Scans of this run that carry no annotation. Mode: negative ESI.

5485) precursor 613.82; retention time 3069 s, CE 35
605.228 → 100 | 590.633 → 67 | 564.831 → 35 | 284.863 → 35 | 358.897 → 34 | 568.157 → 33 | 596.986 → 32 | 435.219 → 32 | 495.252 → 15 | 527.576 → 14 | 570.028 → 14 | 550.996 → 12 | 335.201 → 12 | 553.266 → 11 | 566.741 → 10 | 452.702 → 7

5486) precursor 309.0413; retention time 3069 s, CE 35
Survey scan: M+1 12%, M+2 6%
230.155 → 100 | 229.086 → 61 | 227.008 → 24 | 228.048 → 16 | 246.088 → 13 | 245.187 → 7 | 293.039 → 6 | 292.179 → 5 | 291.277 → 4 | 266.054 → 4 | 267.001 → 4 | 183.022 → 3

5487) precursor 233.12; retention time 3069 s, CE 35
215.088 → 100

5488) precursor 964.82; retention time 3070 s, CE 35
860.558 → 100 | 922.846 → 97 | 946.316 → 87 | 872.335 → 64 | 890.680 → 27

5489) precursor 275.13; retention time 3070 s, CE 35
257.118 → 100 | 239.179 → 34

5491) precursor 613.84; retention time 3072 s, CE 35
596.128 → 100 | 567.674 → 87 | 595.308 → 87 | 604.390 → 44 | 555.358 → 32 | 578.033 → 31 | 569.781 → 27 | 530.011 → 25 | 553.623 → 21 | 439.238 → 20 | 410.167 → 19 | 590.878 → 18 | 521.836 → 17 | 470.969 → 16 | 596.870 → 11 | 301.036 → 10 | 593.366 → 9 | 393.261 → 7

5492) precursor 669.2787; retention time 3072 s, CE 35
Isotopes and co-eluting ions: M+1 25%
489.355 → 100 | 241.043 → 30 | 640.495 → 17 | 650.964 → 17 | 638.456 → 15 | 598.993 → 15 | 651.929 → 9 | 633.052 → 7 | 555.488 → 7 | 595.076 → 7 | 623.255 → 6 | 507.215 → 6 | 335.339 → 6 | 625.172 → 5 | 255.056 → 4 | 422.667 → 4 | 513.362 → 4

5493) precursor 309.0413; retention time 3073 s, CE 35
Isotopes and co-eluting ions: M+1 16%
230.103 → 100 | 229.171 → 43 | 228.144 → 30 | 246.170 → 13 | 245.112 → 12 | 291.361 → 9 | 249.040 → 7 | 264.131 → 6 | 265.060 → 4 | 230.938 → 3 | 292.168 → 3

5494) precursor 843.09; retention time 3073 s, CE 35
824.822 → 100 | 806.242 → 52 | 819.523 → 37 | 644.406 → 34 | 799.890 → 30 | 822.755 → 26 | 794.967 → 24 | 772.492 → 22 | 704.811 → 10 | 746.121 → 8 | 727.155 → 8

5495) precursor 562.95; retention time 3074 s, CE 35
545.143 → 100 | 517.289 → 97 | 545.951 → 78 | 478.951 → 69 | 534.844 → 64 | 543.366 → 61 | 391.166 → 40 | 527.623 → 38 | 544.438 → 37 | 489.213 → 32 | 525.356 → 28 | 217.902 → 28 | 383.359 → 25 | 330.165 → 16 | 338.180 → 15 | 526.189 → 15 | 539.772 → 13 | 426.492 → 13

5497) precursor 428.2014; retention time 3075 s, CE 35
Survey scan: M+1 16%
368.294 → 100 | 392.195 → 8 | 419.032 → 3

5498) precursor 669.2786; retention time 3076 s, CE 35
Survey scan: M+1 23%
489.338 → 100 | 353.250 → 88 | 241.088 → 36 | 650.943 → 26 | 630.626 → 12 | 623.054 → 12 | 607.201 → 12 | 299.172 → 12 | 537.132 → 10 | 601.529 → 9 | 623.974 → 9 | 315.359 → 8 | 335.189 → 8 | 604.480 → 8 | 203.013 → 7 | 395.124 → 7 | 252.935 → 3

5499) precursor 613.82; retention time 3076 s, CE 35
594.549 → 100 | 568.288 → 76 | 596.333 → 62 | 577.989 → 58 | 454.347 → 57 | 425.212 → 56 | 570.134 → 51 | 444.019 → 51 | 447.183 → 48 | 567.173 → 40 | 599.069 → 33 | 516.363 → 31 | 545.103 → 27 | 289.100 → 26 | 576.245 → 24 | 549.526 → 21 | 530.065 → 20 | 409.359 → 20

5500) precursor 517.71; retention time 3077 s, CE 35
482.249 → 100 | 503.279 → 39 | 479.251 → 38 | 471.288 → 38 | 472.259 → 27 | 499.446 → 23 | 481.064 → 21 | 473.397 → 18 | 480.200 → 18 | 421.177 → 14 | 387.152 → 14 | 298.951 → 12 | 415.305 → 11 | 454.685 → 8 | 440.010 → 7 | 452.345 → 7 | 500.216 → 7 | 459.974 → 6

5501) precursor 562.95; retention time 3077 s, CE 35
524.278 → 100 | 501.827 → 58 | 516.563 → 56 | 526.096 → 47 | 450.336 → 42 | 461.314 → 39 | 462.061 → 38 | 488.213 → 35 | 469.263 → 35 | 544.696 → 32 | 499.395 → 30 | 333.215 → 28 | 328.102 → 28 | 481.557 → 27 | 466.421 → 24 | 467.423 → 24 | 348.080 → 24 | 417.161 → 17

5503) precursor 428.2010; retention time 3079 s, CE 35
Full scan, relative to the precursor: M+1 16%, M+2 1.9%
368.252 → 100

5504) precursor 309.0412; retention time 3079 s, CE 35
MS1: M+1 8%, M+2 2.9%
229.137 → 100 | 227.141 → 23 | 245.152 → 12 | 263.138 → 11 | 291.038 → 5 | 230.154 → 3

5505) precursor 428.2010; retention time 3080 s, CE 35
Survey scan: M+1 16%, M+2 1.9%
369.221 → 100 | 368.212 → 26 | 393.113 → 3 | 383.187 → 3

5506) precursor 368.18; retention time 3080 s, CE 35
143.087 → 100 | 224.182 → 14 | 242.146 → 12 | 350.293 → 8 | 332.047 → 6 | 304.944 → 6 | 330.131 → 5

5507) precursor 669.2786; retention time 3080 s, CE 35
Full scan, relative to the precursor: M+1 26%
489.360 → 100 | 353.350 → 99 | 651.238 → 56 | 623.005 → 44 | 241.079 → 44 | 573.134 → 22 | 333.244 → 21 | 535.544 → 16 | 507.215 → 13 | 615.388 → 11 | 327.042 → 10 | 511.082 → 8 | 315.672 → 7 | 455.163 → 6 | 619.762 → 5 | 317.062 → 5 | 223.238 → 3

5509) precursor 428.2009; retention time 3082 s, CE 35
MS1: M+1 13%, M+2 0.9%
368.225 → 100

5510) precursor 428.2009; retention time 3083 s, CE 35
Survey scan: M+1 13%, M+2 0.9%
369.293 → 100 | 368.210 → 89

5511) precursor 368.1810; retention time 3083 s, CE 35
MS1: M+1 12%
143.035 → 100 | 224.121 → 9 | 350.168 → 5 | 242.151 → 5 | 330.152 → 3

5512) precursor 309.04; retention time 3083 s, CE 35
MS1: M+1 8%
229.150 → 100 | 227.133 → 23 | 262.995 → 16 | 245.231 → 14 | 290.936 → 5

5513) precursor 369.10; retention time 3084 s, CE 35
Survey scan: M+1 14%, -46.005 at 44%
323.176 → 100 | 143.017 → 67 | 351.203 → 12 | 242.049 → 8 | 224.079 → 8 | 144.111 → 5

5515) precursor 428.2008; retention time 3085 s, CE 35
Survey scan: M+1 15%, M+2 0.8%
369.315 → 100 | 368.229 → 54

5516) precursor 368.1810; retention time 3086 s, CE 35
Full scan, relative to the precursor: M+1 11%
143.069 → 100 | 224.048 → 18 | 242.166 → 6 | 332.125 → 5 | 350.134 → 4

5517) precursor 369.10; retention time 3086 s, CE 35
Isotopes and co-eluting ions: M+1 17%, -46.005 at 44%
143.024 → 100 | 323.144 → 82 | 224.142 → 14 | 242.085 → 9 | 351.318 → 8 | 144.125 → 6 | 333.158 → 3

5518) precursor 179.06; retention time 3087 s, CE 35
143.018 → 100 | 118.974 → 80 | 134.992 → 75 | 161.045 → 73 | 131.031 → 50 | 149.009 → 43 | 151.186 → 41 | 113.089 → 38 | 132.109 → 29 | 106.876 → 21 | 106.051 → 20 | 132.983 → 19 | 137.986 → 14 | 108.921 → 12 | 129.082 → 12 | 163.826 → 11 | 143.956 → 11 | 119.889 → 11

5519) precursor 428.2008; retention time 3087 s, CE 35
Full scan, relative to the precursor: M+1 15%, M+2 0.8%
370.295 → 100 | 369.272 → 47 | 368.258 → 14 | 394.064 → 8 | 392.159 → 5 | 383.321 → 4

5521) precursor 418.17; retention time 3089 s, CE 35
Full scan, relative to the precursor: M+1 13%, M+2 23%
368.297 → 100 | 380.174 → 5 | 400.089 → 4

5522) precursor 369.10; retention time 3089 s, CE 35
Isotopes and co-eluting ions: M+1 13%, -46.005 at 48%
323.199 → 100 | 143.035 → 90 | 224.189 → 15 | 351.349 → 11 | 242.125 → 7 | 144.049 → 6

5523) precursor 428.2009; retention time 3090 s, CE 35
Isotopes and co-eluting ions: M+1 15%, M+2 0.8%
370.167 → 100 | 369.241 → 36 | 368.301 → 14 | 394.153 → 12 | 412.994 → 7 | 411.945 → 6 | 385.054 → 4 | 392.371 → 3 | 384.123 → 3

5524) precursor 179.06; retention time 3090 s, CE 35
88.892 → 100 | 160.823 → 100 | 135.020 → 84 | 118.957 → 63 | 143.024 → 39 | 112.997 → 22 | 131.020 → 13 | 136.894 → 9 | 108.988 → 6 | 149.883 → 4

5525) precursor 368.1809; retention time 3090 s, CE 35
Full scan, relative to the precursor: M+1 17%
323.196 → 100 | 143.044 → 28 | 351.229 → 12 | 144.034 → 7

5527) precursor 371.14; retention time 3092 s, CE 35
152.882 → 100 | 143.063 → 61 | 227.043 → 56 | 353.257 → 52 | 325.080 → 19 | 335.139 → 8 | 309.141 → 7 | 311.075 → 6 | 336.091 → 6 | 215.196 → 6 | 334.193 → 5 | 313.105 → 5 | 327.008 → 4 | 355.086 → 3 | 283.215 → 3

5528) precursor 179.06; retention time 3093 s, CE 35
134.967 → 100 | 160.923 → 73 | 142.976 → 58 | 118.874 → 33 | 151.054 → 23 | 130.907 → 18 | 88.935 → 10 | 71.044 → 10 | 148.987 → 7 | 138.084 → 6 | 164.021 → 4 | 117.057 → 4 | 136.933 → 4 | 58.958 → 3

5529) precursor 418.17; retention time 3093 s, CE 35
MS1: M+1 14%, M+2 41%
368.270 → 100 | 372.102 → 5 | 321.957 → 4 | 400.029 → 4

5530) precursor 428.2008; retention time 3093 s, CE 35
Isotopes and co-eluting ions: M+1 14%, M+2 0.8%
370.299 → 100 | 369.333 → 46 | 368.327 → 38 | 394.041 → 22 | 392.132 → 13 | 412.065 → 9 | 386.027 → 9 | 378.244 → 5 | 333.914 → 5 | 209.976 → 4 | 395.106 → 4 | 413.063 → 4 | 372.123 → 3 | 408.477 → 3 | 281.109 → 3

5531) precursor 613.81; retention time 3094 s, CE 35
511.433 → 100 | 517.202 → 64 | 569.850 → 56 | 415.194 → 53 | 425.175 → 49 | 457.900 → 29 | 581.683 → 29 | 553.648 → 20 | 517.928 → 19 | 487.447 → 17 | 578.368 → 17 | 595.945 → 16 | 559.728 → 16 | 576.985 → 14 | 568.371 → 13 | 567.470 → 9

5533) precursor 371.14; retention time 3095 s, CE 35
152.988 → 100 | 143.140 → 59 | 227.073 → 42 | 353.362 → 30 | 325.098 → 28 | 336.080 → 14 | 352.685 → 10 | 309.223 → 9 | 244.908 → 9 | 327.169 → 5 | 322.966 → 5 | 274.829 → 4 | 355.325 → 4 | 335.203 → 3 | 328.976 → 3 | 287.135 → 3

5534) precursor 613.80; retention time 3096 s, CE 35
568.164 → 100 | 508.255 → 61 | 596.911 → 29 | 605.013 → 27 | 599.599 → 26 | 529.000 → 26 | 595.611 → 25 | 571.503 → 22 | 577.928 → 20 | 587.162 → 19 | 362.938 → 18 | 611.660 → 14 | 279.283 → 13 | 469.356 → 13 | 549.034 → 12 | 367.236 → 12 | 556.619 → 12 | 568.893 → 11

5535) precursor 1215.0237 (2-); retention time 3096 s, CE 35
1193.205 → 100 | 1191.115 → 72 | 1197.443 → 67 | 1182.189 → 31 | 1191.927 → 28 | 1184.139 → 26 | 1297.462 → 19 | 1178.175 → 14 | 1003.778 → 14 | 1170.555 → 13 | 1026.046 → 13 | 1158.059 → 11 | 1396.432 → 10 | 1188.882 → 10 | 960.728 → 9 | 1118.122 → 9 | 1055.004 → 9 | 1937.245 → 8

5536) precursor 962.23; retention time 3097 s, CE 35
897.531 → 100 | 889.708 → 66 | 687.030 → 65 | 391.168 → 36 | 883.660 → 27

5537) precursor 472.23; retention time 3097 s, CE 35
412.319 → 100 | 436.032 → 18 | 426.214 → 10 | 454.136 → 9 | 434.057 → 8 | 453.447 → 5 | 415.799 → 4

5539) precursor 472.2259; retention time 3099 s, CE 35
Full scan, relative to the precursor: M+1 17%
412.199 → 100 | 428.226 → 9 | 436.449 → 6 | 453.911 → 4 | 426.032 → 3

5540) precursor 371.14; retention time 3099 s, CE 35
152.988 → 100 | 227.147 → 68 | 353.240 → 64 | 143.073 → 29 | 325.192 → 27 | 327.283 → 10 | 245.025 → 9 | 335.236 → 8 | 353.952 → 8 | 328.031 → 6 | 272.161 → 5 | 288.841 → 5 | 283.172 → 5 | 291.095 → 5 | 259.211 → 4 | 335.946 → 4 | 248.785 → 4 | 311.280 → 4

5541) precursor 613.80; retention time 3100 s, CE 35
421.280 → 100 | 528.257 → 84 | 595.893 → 84 | 595.042 → 78 | 517.019 → 73 | 542.094 → 69 | 548.963 → 66 | 567.186 → 61 | 401.324 → 58 | 508.350 → 55 | 569.405 → 50 | 574.933 → 49 | 554.064 → 47 | 269.025 → 46 | 397.396 → 33 | 387.148 → 31 | 551.814 → 30 | 482.373 → 26

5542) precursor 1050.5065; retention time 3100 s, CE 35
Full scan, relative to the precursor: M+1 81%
1032.587 → 100 | 733.461 → 26 | 674.308 → 23 | 885.727 → 11 | 374.315 → 10 | 1035.089 → 5 | 804.573 → 4 | 489.288 → 4

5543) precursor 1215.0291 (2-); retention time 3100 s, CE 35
1197.622 → 100 | 1175.731 → 82 | 1191.205 → 74 | 1063.016 → 50 | 983.456 → 37 | 1113.663 → 34 | 969.053 → 34 | 1041.380 → 32 | 1385.614 → 29 | 1193.180 → 29 | 1193.794 → 27 | 1184.751 → 25 | 950.820 → 25 | 1199.906 → 24 | 1200.698 → 23 | 1641.956 → 23 | 1173.616 → 23 | 1975.817 → 21

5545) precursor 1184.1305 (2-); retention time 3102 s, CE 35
1154.624 → 100 | 1989.923 → 90 | 1110.883 → 83 | 1077.215 → 42 | 997.913 → 40 | 1732.654 → 28 | 1203.329 → 27 | 993.979 → 27 | 1656.309 → 20 | 1166.221 → 18 | 1883.859 → 16 | 1892.873 → 15

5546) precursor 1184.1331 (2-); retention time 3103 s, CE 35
1980.966 → 100 | 1154.040 → 82 | 1162.634 → 23 | 1866.842 → 13 | 1995.796 → 10 | 1985.549 → 8 | 1930.751 → 8 | 1156.479 → 6 | 1904.311 → 6

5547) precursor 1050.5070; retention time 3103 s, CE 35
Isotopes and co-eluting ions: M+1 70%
1032.453 → 100 | 733.400 → 44 | 984.261 → 29 | 885.419 → 28 | 841.413 → 25 | 674.520 → 23 | 568.223 → 13 | 988.408 → 12 | 374.380 → 11 | 804.459 → 11 | 768.359 → 10 | 524.416 → 8 | 489.470 → 7 | 656.197 → 6 | 859.868 → 6 | 758.284 → 5 | 803.543 → 5 | 1013.228 → 5

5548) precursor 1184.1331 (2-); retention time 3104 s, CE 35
1888.724 → 100 | 1166.857 → 81 | 996.676 → 80 | 1969.345 → 50 | 1968.173 → 37 | 1958.898 → 26

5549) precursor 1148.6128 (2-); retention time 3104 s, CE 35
1975.184 → 100 | 1881.045 → 64 | 1768.990 → 53 | 1091.644 → 47 | 1945.303 → 47 | 1967.839 → 37 | 1923.500 → 31 | 1021.464 → 30 | 1695.497 → 23 | 1505.088 → 21

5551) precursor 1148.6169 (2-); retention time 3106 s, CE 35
1118.224 → 100 | 1099.674 → 95 | 1113.413 → 78 | 1934.914 → 67 | 1914.243 → 46 | 840.466 → 40 | 1126.509 → 38 | 1042.375 → 32 | 1104.773 → 29 | 1979.092 → 26 | 1983.123 → 26 | 1998.899 → 21 | 991.260 → 15 | 1835.994 → 15 | 648.917 → 12 | 1966.520 → 9

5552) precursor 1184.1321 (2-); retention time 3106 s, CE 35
1120.007 → 100 | 1169.257 → 81 | 1895.316 → 40 | 792.248 → 38 | 1189.910 → 32 | 1982.527 → 30 | 1623.876 → 21 | 1685.189 → 20 | 1940.468 → 19 | 1431.925 → 17

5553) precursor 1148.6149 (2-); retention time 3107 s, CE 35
1995.017 → 100 | 1920.645 → 31 | 1173.151 → 27 | 1927.559 → 20 | 1131.618 → 17 | 1977.145 → 16 | 1884.635 → 14 | 1102.998 → 13 | 1832.455 → 10 | 1635.860 → 9

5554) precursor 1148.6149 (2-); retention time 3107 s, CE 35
1129.817 → 100 | 1950.888 → 41 | 1995.185 → 38 | 1902.219 → 33 | 1142.750 → 24 | 1930.898 → 20 | 1102.716 → 19 | 1834.821 → 15 | 1929.720 → 13 | 1951.995 → 13 | 1924.417 → 12 | 1854.489 → 10

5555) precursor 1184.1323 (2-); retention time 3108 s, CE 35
720.555 → 100 | 1165.617 → 94 | 1877.916 → 58 | 1986.006 → 27 | 1997.350 → 24 | 1848.877 → 24 | 1756.747 → 22 | 1988.828 → 22 | 1053.641 → 22 | 1892.378 → 17

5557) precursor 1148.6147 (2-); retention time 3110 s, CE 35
1151.137 → 100 | 1936.904 → 87 | 1967.899 → 85 | 1077.609 → 74 | 630.671 → 69 | 976.809 → 66 | 1945.145 → 65 | 611.660 → 51 | 1989.806 → 38 | 1365.042 → 37 | 1998.032 → 29 | 1986.427 → 24 | 1828.581 → 21 | 1981.773 → 18 | 1808.722 → 16 | 1994.246 → 13

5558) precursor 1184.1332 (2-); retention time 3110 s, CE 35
1166.563 → 100 | 1979.815 → 54 | 1883.385 → 38 | 1981.308 → 30 | 1842.089 → 28 | 1920.652 → 26 | 1030.507 → 25 | 1992.909 → 21 | 1813.064 → 19 | 1271.531 → 19 | 1926.170 → 18 | 1154.813 → 18 | 1850.220 → 18 | 1956.042 → 16 | 1912.574 → 13

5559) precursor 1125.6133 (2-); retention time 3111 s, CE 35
962.754 → 100 | 1104.961 → 99 | 954.413 → 28 | 995.971 → 27 | 953.630 → 25 | 1105.783 → 24 | 1570.111 → 23 | 439.412 → 23 | 840.884 → 22 | 1812.090 → 21 | 1571.040 → 18 | 1117.458 → 17 | 1458.880 → 17 | 1158.737 → 15 | 831.502 → 15 | 683.670 → 13 | 896.633 → 12 | 1813.122 → 12

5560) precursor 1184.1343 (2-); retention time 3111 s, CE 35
1133.685 → 100 | 1983.317 → 96 | 1150.806 → 48 | 1169.512 → 46 | 1958.365 → 41 | 1952.865 → 18 | 1939.309 → 18 | 1883.443 → 16 | 1749.727 → 15 | 1844.625 → 14 | 1987.755 → 13 | 1819.326 → 12 | 1923.555 → 10 | 1875.971 → 7

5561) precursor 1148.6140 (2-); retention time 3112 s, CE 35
1978.183 → 100 | 757.304 → 20 | 1076.956 → 12 | 1116.693 → 10 | 1975.090 → 8 | 1955.088 → 7 | 1131.967 → 7 | 1652.636 → 6 | 1974.302 → 5 | 1744.827 → 5 | 1958.691 → 5 | 1992.532 → 5 | 1949.412 → 4 | 1107.829 → 4

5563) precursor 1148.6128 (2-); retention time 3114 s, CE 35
1996.350 → 100

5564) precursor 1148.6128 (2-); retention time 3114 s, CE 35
1130.917 → 100 | 964.021 → 62 | 1951.747 → 52 | 1039.571 → 37 | 1094.523 → 34 | 1129.841 → 27 | 1983.266 → 24 | 1995.400 → 24 | 1948.575 → 19 | 1963.954 → 18 | 1993.766 → 13 | 1992.392 → 11 | 1809.362 → 10 | 1944.898 → 10 | 1977.681 → 9 | 1969.530 → 8 | 1958.724 → 7 | 1999.960 → 7

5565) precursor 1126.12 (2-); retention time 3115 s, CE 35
1104.926 → 100 | 840.708 → 51 | 962.640 → 51 | 963.485 → 49 | 683.637 → 24 | 953.979 → 23 | 996.369 → 23 | 1553.223 → 22 | 1117.379 → 20 | 1105.796 → 19 | 954.652 → 18 | 1812.214 → 16 | 793.605 → 15 | 832.609 → 15 | 1812.937 → 14 | 1019.446 → 14 | 850.492 → 14 | 950.029 → 13

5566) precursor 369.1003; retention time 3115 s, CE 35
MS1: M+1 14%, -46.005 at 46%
323.164 → 100 | 351.328 → 11 | 333.121 → 4 | 353.271 → 3 | 325.348 → 3

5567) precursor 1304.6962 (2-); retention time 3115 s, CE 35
1233.546 → 100 | 1016.436 → 65 | 1286.354 → 57 | 1996.587 → 39 | 1874.420 → 32 | 1858.342 → 24

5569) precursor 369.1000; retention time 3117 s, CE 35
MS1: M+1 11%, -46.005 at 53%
323.104 → 100 | 351.278 → 12

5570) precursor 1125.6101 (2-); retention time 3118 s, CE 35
962.813 → 100 | 1104.825 → 73 | 740.402 → 24 | 1105.559 → 22 | 963.647 → 21 | 1117.212 → 17 | 953.542 → 14 | 897.327 → 13 | 840.901 → 12 | 1468.813 → 11 | 905.510 → 11 | 954.427 → 10 | 831.974 → 10 | 1090.040 → 9 | 439.464 → 8 | 1812.188 → 8 | 683.427 → 7 | 819.759 → 7

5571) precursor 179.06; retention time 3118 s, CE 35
143.050 → 100 | 134.918 → 96 | 160.955 → 81 | 88.911 → 68 | 100.856 → 35 | 86.890 → 27 | 150.845 → 26 | 137.080 → 15 | 122.895 → 10 | 85.004 → 9 | 109.079 → 7 | 149.085 → 6 | 128.936 → 6 | 98.105 → 5 | 134.103 → 5 | 146.948 → 4 | 108.013 → 3

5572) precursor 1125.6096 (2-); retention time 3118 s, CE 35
1104.868 → 100 | 1058.862 → 41 | 987.224 → 39 | 793.792 → 35 | 1987.912 → 30 | 962.769 → 29 | 879.884 → 27 | 1093.566 → 26 | 1811.880 → 25 | 1569.412 → 22 | 1588.051 → 20 | 1813.106 → 20 | 995.800 → 19 | 622.094 → 18 | 1769.581 → 18 | 1411.621 → 17 | 439.223 → 17 | 1570.665 → 16

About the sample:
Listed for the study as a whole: food metagenome, blank sample
MS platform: LTQ-FT (Thermo Fisher Scientific)
Run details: organism: food metagenome; food: Liquid milk
Study: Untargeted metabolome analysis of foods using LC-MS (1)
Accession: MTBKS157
